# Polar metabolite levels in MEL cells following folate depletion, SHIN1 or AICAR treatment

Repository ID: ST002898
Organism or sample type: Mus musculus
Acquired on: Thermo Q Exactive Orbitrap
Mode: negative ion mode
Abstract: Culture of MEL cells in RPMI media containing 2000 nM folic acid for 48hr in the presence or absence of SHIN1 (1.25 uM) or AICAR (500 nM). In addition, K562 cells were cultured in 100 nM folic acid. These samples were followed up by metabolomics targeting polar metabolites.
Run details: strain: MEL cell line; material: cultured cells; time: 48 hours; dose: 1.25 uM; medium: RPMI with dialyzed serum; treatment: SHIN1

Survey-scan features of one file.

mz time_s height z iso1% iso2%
94.980 8 4.7e6 - - -
94.980 20 4.8e6 - - -
94.980 53 5.1e6 - - -
94.980 89 4.5e6 - - -
819.521 98 1.3e6 1 51 29
865.506 98 1.1e6 1 54 -
885.553 100 1.6e6 1 49 -
883.537 100 1.2e6 1 52 -
298.942 107 4.3e7 1 4 4
94.980 107 5.6e6 - - -
283.264 107 3.8e6 1 20 2
265.147 107 3.4e6 1 12 4
818.558 107 1.4e6 1 47 -
792.543 108 1.8e6 1 44 15
255.232 110 6.5e6 1 17 2
846.591 110 9.6e5 1 47 17
374.245 111 1.1e7 1 23 3
820.573 113 1.6e6 1 48 13
239.059 113 9.7e5 - - -
399.182 118 5.4e6 1 26 4
257.030 118 1.0e6 1 11 -
157.123 123 6.2e6 1 11 -
165.041 123 5.0e6 1 4 7
556.326 123 1.3e6 1 27 7
171.139 124 1.4e7 1 11 -
94.980 124 5.7e6 - - -
333.091 124 1.1e6 1 16 -
168.030 127 1.2e6 1 8 -
307.112 129 6.2e6 1 15 4
242.176 130 3.1e6 1 13 -
89.024 130 1.2e6 - - -
94.980 131 6.0e6 - - -
143.108 131 4.2e6 - - -
259.045 131 1.8e6 1 12 -
489.088 131 1.2e6 1 21 -
173.009 131 1.0e6 - - -
129.092 133 3.6e6 1 7 -
228.051 133 1.0e6 1 8 -
216.051 134 1.6e7 1 9 1
262.056 134 6.2e6 1 11 -
156.030 134 5.9e6 1 7 -
158.046 134 3.3e6 1 7 -
184.025 134 2.5e6 1 10 -
346.041 134 1.9e6 1 13 -
188.056 134 1.8e6 1 7 -
289.056 134 1.5e6 1 13 -
237.124 136 1.4e6 1 12 -
202.035 136 1.3e6 1 7 -
526.165 136 1.2e6 1 29 -
405.084 136 1.1e6 1 17 -
228.015 137 4.1e6 1 9 1
115.076 137 4.0e6 - - -
212.020 137 1.4e6 1 9 -
221.066 137 1.3e6 - - -
99.009 140 3.7e6 1 4 -
182.046 143 1.3e6 1 9 -
201.040 146 3.2e6 1 8 1
241.035 146 9.8e5 1 11 -
94.980 147 5.0e6 - - -
240.051 147 2.0e6 1 11 -
153.030 152 1.2e6 1 7 -
91.022 159 2.3e6 1 2 3
275.040 160 2.3e6 1 12 2
125.035 162 7.9e6 1 5 1
229.035 165 9.4e5 1 14 -
192.066 166 6.3e6 1 11 -
245.030 166 6.0e6 1 10 2
256.046 166 3.3e6 1 11 2
161.009 166 1.7e6 1 6 -
204.051 166 1.1e6 1 9 -
105.019 168 4.9e6 - - -
144.030 173 3.4e6 1 5 -
84.009 173 1.2e6 - - -
105.019 176 2.4e7 1 3 1
114.019 176 2.3e6 - - -
75.009 176 1.5e6 1 3 -
186.040 176 1.4e6 - - -
128.035 176 1.3e6 1 5 -
101.024 176 1.2e6 1 5 -
133.014 176 1.2e6 1 5 -
157.062 176 1.1e6 1 8 -
286.056 176 9.3e5 1 12 -
367.052 179 1.3e6 1 15 6
115.003 179 1.1e6 - - -
114.019 182 2.7e6 1 5 -
205.035 183 1.9e7 1 8 1
190.035 183 3.6e6 1 7 -
173.009 183 2.5e6 1 6 -
172.025 183 1.4e6 1 6 -
143.035 183 1.0e6 1 8 -
142.998 183 9.4e5 1 5 -
419.063 185 1.8e7 1 15 3
157.014 185 1.5e7 1 7 1
129.019 185 1.3e7 1 5 1
418.067 185 4.5e6 - - -
231.031 185 1.7e6 1 8 -
115.003 185 1.5e6 1 5 -
85.029 185 1.1e6 1 5 -
121.029 188 4.0e6 1 9 -
174.040 189 9.1e6 1 7 1
110.024 189 1.2e6 - - -
101.032 191 3.9e6 - - -
158.009 193 5.6e6 1 6 1
367.088 193 1.3e6 1 17 -
297.072 193 1.2e6 1 13 -
259.045 195 1.2e7 1 11 2
176.056 195 2.2e6 1 7 -
110.024 195 2.0e6 1 5 -
353.049 195 1.4e6 1 21 5
140.035 195 1.0e6 1 6 -
130.998 199 1.9e6 1 5 -
215.019 199 1.2e6 - - -
187.024 201 4.8e7 1 8 1
89.024 201 7.1e6 - - -
111.009 201 4.7e6 1 5 -
159.030 201 2.6e6 1 7 -
186.017 201 2.6e6 - - -
283.057 201 1.5e6 - - -
321.063 202 2.8e6 1 11 3
383.046 205 2.2e6 1 13 4
72.993 206 1.0e6 - - -
119.035 208 7.0e6 1 4 -
135.030 209 4.5e7 1 5 1
89.024 209 2.2e7 1 3 1
117.019 209 2.2e7 1 4 1
161.009 209 1.5e7 1 5 1
99.009 209 1.3e7 1 5 1
191.019 209 1.1e7 1 6 2
71.014 209 5.4e6 1 3 -
307.084 209 2.2e6 1 10 -
235.045 209 2.0e6 1 6 -
91.040 209 9.9e5 - - -
429.052 211 1.9e6 1 16 5
395.046 212 1.2e7 1 16 4
188.020 212 5.6e6 - - -
315.035 212 2.4e6 1 12 -
379.069 212 1.7e6 1 15 4
75.009 212 1.1e6 - - -
155.994 212 1.0e6 - - -
121.040 213 1.9e6 1 8 -
219.014 213 1.1e6 1 9 -
182.046 213 1.0e6 - - -
335.080 213 9.3e5 1 15 -
153.067 215 3.5e6 1 9 -
123.056 215 2.6e6 1 7 -
212.020 216 2.7e6 1 9 -
127.003 216 1.6e6 1 6 -
154.014 216 1.3e6 1 7 -
203.019 218 4.9e7 1 8 1
145.014 218 8.4e6 1 5 -
94.980 218 6.3e6 - - -
202.012 218 4.1e6 - - -
269.030 218 1.1e6 1 13 -
407.046 218 1.0e6 1 17 -
115.003 219 1.6e6 1 5 -
111.056 221 1.7e6 1 6 -
103.003 222 1.0e7 - - -
316.067 223 6.3e6 - - -
334.078 223 2.9e6 - - -
250.056 223 2.2e6 1 10 -
425.057 225 1.2e6 1 15 -
94.980 226 6.5e6 - - -
345.046 226 3.9e6 1 15 3
133.014 228 1.3e6 - - -
175.024 231 3.6e6 1 7 -
185.009 235 6.6e6 1 8 1
75.009 235 5.0e6 - - -
220.046 238 4.6e6 1 8 -
144.030 239 2.9e6 1 6 -
287.040 241 9.9e5 - - -
75.009 242 1.6e7 - - -
160.025 245 2.2e6 - - -
75.009 246 3.5e7 - - -
103.003 246 2.0e7 1 6 -
245.030 246 1.4e6 1 11 -
75.009 249 4.9e7 - - -
130.998 249 1.0e6 - - -
346.078 251 2.0e6 1 13 -
200.020 251 1.7e6 - - -
75.009 252 9.6e7 - - -
156.030 254 5.0e6 - - -
117.019 255 3.2e6 - - -
135.030 255 1.2e6 - - -
409.079 255 9.2e5 1 12 -
422.094 261 3.0e6 1 16 4
72.993 261 1.7e6 - - -
75.009 262 1.4e8 1 3 -
154.998 262 4.8e6 1 6 1
103.003 264 9.9e7 1 3 -
130.998 264 3.5e6 - - -
153.990 265 1.8e6 1 3 -
133.014 266 3.8e6 - - -
277.020 266 1.6e6 1 11 -
75.009 268 1.5e8 1 3 1
89.024 269 1.5e7 - - -
219.014 269 3.4e6 1 8 -
142.998 269 2.9e6 1 6 -
157.014 269 9.4e5 1 10 -
76.012 271 4.1e6 - - -
75.009 272 1.6e8 1 3 1
